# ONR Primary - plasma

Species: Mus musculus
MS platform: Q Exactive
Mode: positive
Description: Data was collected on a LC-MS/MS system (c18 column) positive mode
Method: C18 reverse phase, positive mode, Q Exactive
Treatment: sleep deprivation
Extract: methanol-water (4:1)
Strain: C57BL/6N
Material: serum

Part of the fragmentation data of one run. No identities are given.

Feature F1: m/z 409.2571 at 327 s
{"mz": [409.2560, 83.0494, 69.0338, 351.1620, 81.0700, 345.0543, 81.0334, 59.8900, 70.9210, 53.0595], "intensity": [100, 3, 3, 3, 2, 2, 2, 2, 1, 1]}

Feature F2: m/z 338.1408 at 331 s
{"mz": [315.1247, 297.1138, 338.1411, 295.0990, 232.9279, 84.9598, 297.1451, 313.1083, 298.1179, 95.0853, 329.1391, 69.0698, 319.2250, 72.9373, 130.9779, 90.9480, 50.9351], "intensity": [100, 78, 41, 14, 5, 4, 4, 3, 3, 3, 2, 2, 2, 2, 2, 2, 1]}

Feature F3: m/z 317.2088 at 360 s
{"mz": [317.2066, 277.1765, 95.0852, 69.0700, 121.1016, 78.0609, 62.9793], "intensity": [100, 4, 2, 2, 2, 2, 2]}

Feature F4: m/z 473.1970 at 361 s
{"mz": [473.1973, 455.1868, 319.1939, 172.9523, 210.9680, 154.9417, 337.2052, 228.9781, 136.9314, 360.2209, 195.9679, 192.9570, 456.1891, 399.1613, 190.9628, 251.9937, 233.9847, 413.1773, 320.1978, 177.9580, 173.1336, 368.7605, 132.0247], "intensity": [100, 41, 32, 24, 22, 22, 20, 19, 15, 9, 7, 6, 5, 3, 3, 3, 2, 2, 2, 2, 1, 1, 1]}

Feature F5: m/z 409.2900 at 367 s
{"mz": [309.1504, 327.1617, 350.1790, 307.1349, 69.0338, 310.1530, 345.1710, 368.1874, 348.1671, 219.2751, 79.9489, 67.0545, 79.9545], "intensity": [100, 60, 34, 26, 14, 8, 7, 6, 5, 4, 3, 3, 3]}

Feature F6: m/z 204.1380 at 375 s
{"mz": [204.1383, 113.9636, 154.9902, 131.9742, 121.9577, 189.1147, 72.9373, 127.9790, 188.1066, 90.9475, 139.9824, 135.1172], "intensity": [100, 35, 10, 9, 4, 4, 2, 1, 1, 1, 1, 1]}

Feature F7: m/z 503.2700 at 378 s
{"mz": [467.2977, 503.2744, 468.3000, 62.0604, 86.0963, 104.1067, 81.0703, 83.0855, 269.0130, 347.8085, 138.0612, 92.9807, 216.7490, 67.0545], "intensity": [100, 13, 11, 3, 2, 2, 2, 1, 1, 1, 1, 1, 1, 1]}

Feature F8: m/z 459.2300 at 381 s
{"mz": [459.2316, 339.2201, 357.2318, 321.2101, 417.2357, 380.2479, 108.9828, 163.9531, 342.0598, 323.2614, 282.9012, 295.9585, 291.1268, 88.9942, 73.9274, 68.9643, 81.0699], "intensity": [100, 29, 14, 9, 6, 4, 4, 4, 4, 4, 4, 3, 3, 3, 3, 3, 3]}

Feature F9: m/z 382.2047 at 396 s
{"mz": [341.1786, 359.1895, 382.2058, 342.1823, 56.9653, 183.0327, 71.9522, 360.1932, 336.8940, 341.0941, 247.0638, 285.1496, 128.9859, 129.0474, 189.2169, 84.9597, 126.9904], "intensity": [100, 32, 25, 8, 8, 5, 3, 3, 2, 2, 2, 2, 2, 2, 1, 1, 1]}

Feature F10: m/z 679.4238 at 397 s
{"mz": [341.1785, 359.1891, 382.2050, 400.2158, 342.1815, 360.1940, 377.2002, 89.0597, 133.0856, 87.0442, 59.0497, 373.2035, 383.2069, 247.0646, 359.2359, 56.9653], "intensity": [100, 74, 27, 8, 7, 6, 6, 4, 2, 2, 2, 1, 1, 1, 1, 1]}

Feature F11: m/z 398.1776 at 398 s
{"mz": [119.0855, 357.1512, 120.0887, 72.9375, 355.1346, 135.0801, 170.0807, 199.0728, 398.1779, 379.3131, 311.1881, 57.0703, 90.9474, 358.1535, 91.0542, 227.0520, 380.3153, 81.0701, 159.1170, 70.9582, 101.0960, 178.9791, 133.0647], "intensity": [100, 24, 16, 4, 4, 4, 3, 3, 3, 3, 3, 3, 3, 2, 2, 2, 2, 2, 2, 2, 2, 2, 2]}

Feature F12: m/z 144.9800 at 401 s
{"mz": [121.9660, 62.9294, 144.9821, 103.9555, 122.0190, 135.9817, 81.0144, 131.9616, 122.9697], "intensity": [100, 20, 19, 14, 3, 3, 2, 1, 1]}

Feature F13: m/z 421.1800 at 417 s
{"mz": [339.2204, 357.2309, 321.2093, 380.2481, 362.2378, 356.2184, 340.2257, 385.2020, 357.1839, 109.1008, 398.2552, 371.2469, 121.1010, 358.2359, 81.0702, 357.1716, 67.0544, 199.0404, 95.0855, 69.0704, 338.2100, 166.1164, 175.0242], "intensity": [100, 66, 47, 29, 16, 7, 4, 3, 3, 3, 3, 2, 2, 2, 2, 2, 2, 2, 2, 2, 2, 2, 2]}

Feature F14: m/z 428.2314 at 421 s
{"mz": [285.1732, 303.1837, 387.2053, 308.1891, 341.1998, 267.1618, 326.2001, 286.1768, 428.2357, 382.2268, 131.0016, 304.1872, 112.9909, 299.1891, 149.0116, 359.2105, 388.2086, 56.9652, 349.2163, 317.2000, 342.2019, 309.1916, 85.0283, 177.0068, 405.2146, 98.9749, 321.1950], "intensity": [100, 53, 31, 22, 21, 14, 11, 7, 7, 5, 4, 4, 4, 4, 3, 3, 3, 3, 3, 2, 2, 2, 2, 1, 1, 1, 1]}

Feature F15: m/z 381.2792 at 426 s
{"mz": [381.2776, 321.2105, 145.0426, 339.2205, 129.0477, 340.2251, 322.2134, 357.2322, 363.3193, 95.0858, 211.9174, 120.0932, 373.1880, 150.1965, 120.0843], "intensity": [100, 31, 24, 22, 17, 16, 6, 5, 4, 4, 4, 4, 4, 3, 3]}

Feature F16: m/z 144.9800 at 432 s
{"mz": [121.9661, 62.9295, 103.9555, 144.9821, 131.9617, 135.9818, 122.9698, 81.0145], "intensity": [100, 22, 18, 16, 2, 2, 1, 1]}

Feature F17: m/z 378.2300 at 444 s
{"mz": [337.2050, 355.2157, 378.2313, 95.0856, 337.2438, 109.1008, 81.0699, 57.0703, 67.0546, 338.2076, 121.1014, 91.0541, 217.0212, 71.0860, 83.0854], "intensity": [100, 46, 31, 7, 5, 5, 5, 4, 4, 4, 3, 3, 3, 3, 3]}

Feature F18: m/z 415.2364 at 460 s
{"mz": [376.3184, 313.2045, 377.3219, 331.2154, 295.1937, 336.2206, 378.3251, 119.0852, 354.2303, 369.2311, 415.2365, 314.2066, 149.0120, 327.2210, 377.2488, 377.3702, 57.0703, 56.9651, 319.1073, 95.0852, 379.3260, 374.3082, 69.0704, 279.1571, 410.2567], "intensity": [100, 69, 52, 21, 18, 15, 12, 7, 7, 6, 4, 4, 4, 2, 2, 2, 2, 2, 1, 1, 1, 1, 1, 1, 1]}

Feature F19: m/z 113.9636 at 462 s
{"mz": [91.0012, 71.0294, 81.9960, 91.9996, 94.0451, 72.9374, 80.0346, 82.9945, 98.0090, 62.0241, 59.0608, 83.0605, 90.9476, 78.0372, 69.0450, 113.9636, 100.0063, 89.0037, 103.0112, 94.0055, 68.0499, 100.0242, 99.0069, 96.0808, 69.0703], "intensity": [100, 52, 36, 15, 12, 11, 8, 7, 6, 5, 4, 4, 4, 4, 3, 3, 3, 3, 3, 2, 2, 2, 2, 2, 1]}

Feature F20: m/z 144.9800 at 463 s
{"mz": [121.9661, 62.9295, 103.9555, 144.9821, 131.9617, 135.9817], "intensity": [100, 21, 19, 15, 2, 2]}

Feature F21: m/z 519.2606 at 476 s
{"mz": [519.2603, 184.0727, 104.1072, 109.1013, 69.0700, 87.0442, 335.1637, 346.3437, 205.8441, 374.2598, 322.7936, 95.0857, 346.1465, 277.2760, 162.8954, 111.0445, 57.0703, 130.0835, 53.9298, 55.9775], "intensity": [100, 6, 5, 5, 4, 4, 4, 4, 4, 4, 4, 3, 3, 3, 3, 3, 3, 3, 3, 3]}

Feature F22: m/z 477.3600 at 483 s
{"mz": [477.3544, 81.0700, 95.0856, 69.0701, 140.1624, 241.0691, 203.0248, 172.1881, 218.7865, 191.2451, 67.0547, 151.1707], "intensity": [100, 13, 11, 8, 7, 6, 6, 6, 5, 5, 5, 5]}

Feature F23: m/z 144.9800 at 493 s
{"mz": [121.9662, 62.9295, 103.9556, 144.9822, 131.9617, 135.9818], "intensity": [100, 23, 22, 15, 2, 1]}

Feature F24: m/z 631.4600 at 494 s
{"mz": [631.4560, 59.0496, 613.4394, 95.0859, 353.2281, 531.0104, 208.0498, 225.1078, 73.0288, 131.8849, 57.0704], "intensity": [100, 11, 10, 7, 7, 6, 6, 6, 6, 6, 5]}

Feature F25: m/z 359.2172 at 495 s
{"mz": [359.2159, 81.0700, 57.0704, 109.1013, 71.0859, 301.2121, 85.1015, 97.1013, 95.0857, 69.0703, 60.0420], "intensity": [100, 12, 11, 11, 9, 9, 8, 8, 7, 7, 5]}

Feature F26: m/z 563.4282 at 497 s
{"mz": [563.4286, 339.2510, 340.2528, 111.0440, 422.8095, 435.3042, 100.0970, 81.0701, 76.8940], "intensity": [100, 20, 4, 2, 1, 1, 1, 1, 1]}

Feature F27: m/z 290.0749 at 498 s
{"mz": [267.0586, 290.0742, 265.0424, 125.9971, 166.9702, 163.0183, 119.0861, 167.1409, 249.1850, 184.8077, 121.9123], "intensity": [100, 56, 29, 14, 7, 7, 4, 4, 4, 4, 3]}

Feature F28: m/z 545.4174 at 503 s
{"mz": [545.4185, 527.3995, 81.0702, 104.1073, 184.0717, 109.1011, 90.9768, 292.1465, 168.1821, 294.7791, 392.1731], "intensity": [100, 6, 5, 4, 4, 4, 3, 3, 3, 3, 3]}

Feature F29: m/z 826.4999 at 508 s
{"mz": [329.2425, 88.9974, 432.1917, 826.5030, 59.0496, 162.9074, 330.2457, 446.1704, 62.9821, 461.1959, 327.2279, 450.2030, 473.2218, 429.1674, 117.0907, 472.1871, 456.1899, 433.1940, 639.8329, 445.1654, 184.0484, 482.4462, 184.0749, 57.0340, 307.3111, 80.0971, 67.0214], "intensity": [100, 36, 19, 14, 11, 11, 9, 9, 5, 4, 3, 2, 2, 2, 2, 2, 2, 1, 1, 1, 1, 1, 1, 1, 1, 1, 1]}

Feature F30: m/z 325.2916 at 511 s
{"mz": [93.0367, 75.0263, 116.0527, 325.2912, 284.2944, 261.8941, 233.9004, 284.9096, 107.0522, 243.8835, 238.8783, 69.0702, 57.0704, 83.0858, 81.0701, 116.9722, 215.8891, 94.0360, 285.2991, 95.0854, 71.0859, 97.1010, 59.0316, 87.0449, 87.8904], "intensity": [100, 61, 37, 30, 29, 16, 13, 8, 7, 6, 4, 4, 3, 2, 2, 2, 2, 2, 1, 1, 1, 1, 1, 1, 1]}

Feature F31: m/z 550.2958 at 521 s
{"mz": [89.0597, 323.2732, 59.0495, 517.7985, 170.8416, 81.0700, 80.9814, 50.9199], "intensity": [100, 91, 85, 78, 77, 69, 61, 52]}

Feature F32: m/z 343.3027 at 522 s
{"mz": [93.0367, 75.0263, 116.0525, 80.9480, 297.8901, 107.0524, 283.2624, 109.1012, 57.0704, 239.8858, 95.0853, 83.0853, 81.0698, 69.0700, 113.9029, 62.9902, 76.0473, 98.0853], "intensity": [100, 57, 47, 5, 5, 5, 4, 4, 3, 3, 3, 2, 2, 2, 2, 2, 2, 2]}

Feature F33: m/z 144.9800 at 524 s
{"mz": [121.9660, 103.9555, 62.9294, 144.9820, 131.9616, 135.9817, 122.9697], "intensity": [100, 25, 21, 14, 2, 2, 1]}

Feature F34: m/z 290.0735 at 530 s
{"mz": [267.0586, 290.0747, 265.0426, 125.9972, 121.9660, 166.9710, 163.0177, 222.0005, 288.0576, 139.9225, 245.0168, 268.0609, 92.1147, 62.9295, 184.0638, 121.9738], "intensity": [100, 48, 38, 28, 21, 11, 8, 7, 6, 6, 5, 5, 4, 4, 4, 3]}

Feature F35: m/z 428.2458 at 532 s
{"mz": [121.9660, 144.9821, 103.9554, 162.9687, 205.0280, 219.0439, 233.0601, 359.0273, 287.1768, 91.0573, 345.1845, 363.2024, 83.0858, 81.0699, 179.0434, 159.0811, 131.0859, 69.0699, 119.9001, 62.9295, 111.9520, 59.8909], "intensity": [100, 91, 14, 13, 12, 11, 6, 5, 4, 4, 4, 3, 3, 3, 3, 3, 3, 3, 3, 3, 3, 2]}

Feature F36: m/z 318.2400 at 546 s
{"mz": [318.2405, 253.8634, 295.0905, 216.0951, 128.0622, 70.9389], "intensity": [100, 12, 8, 7, 6, 6]}

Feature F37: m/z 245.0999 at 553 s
{"mz": [245.0988, 163.0975, 203.1293, 162.9073, 147.1174], "intensity": [100, 16, 6, 5, 5]}

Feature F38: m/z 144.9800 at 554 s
{"mz": [121.9660, 103.9555, 62.9294, 144.9820, 131.9615, 135.9817, 122.9695], "intensity": [100, 22, 21, 16, 2, 2, 1]}

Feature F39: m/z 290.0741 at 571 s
{"mz": [267.0584, 290.0747, 121.9656, 265.0428, 125.9976, 163.0175, 219.8589, 68.9507], "intensity": [100, 43, 30, 15, 13, 12, 8, 6]}

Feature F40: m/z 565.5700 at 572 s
{"mz": [282.2783, 310.3093, 309.3249, 281.2939, 299.3054, 327.3362, 59.0495, 565.5638, 109.1012, 417.2253, 311.3127, 337.2636, 170.8729, 283.2834, 107.1351, 62.9803], "intensity": [100, 94, 34, 26, 20, 17, 6, 6, 5, 4, 4, 4, 4, 4, 3, 3]}
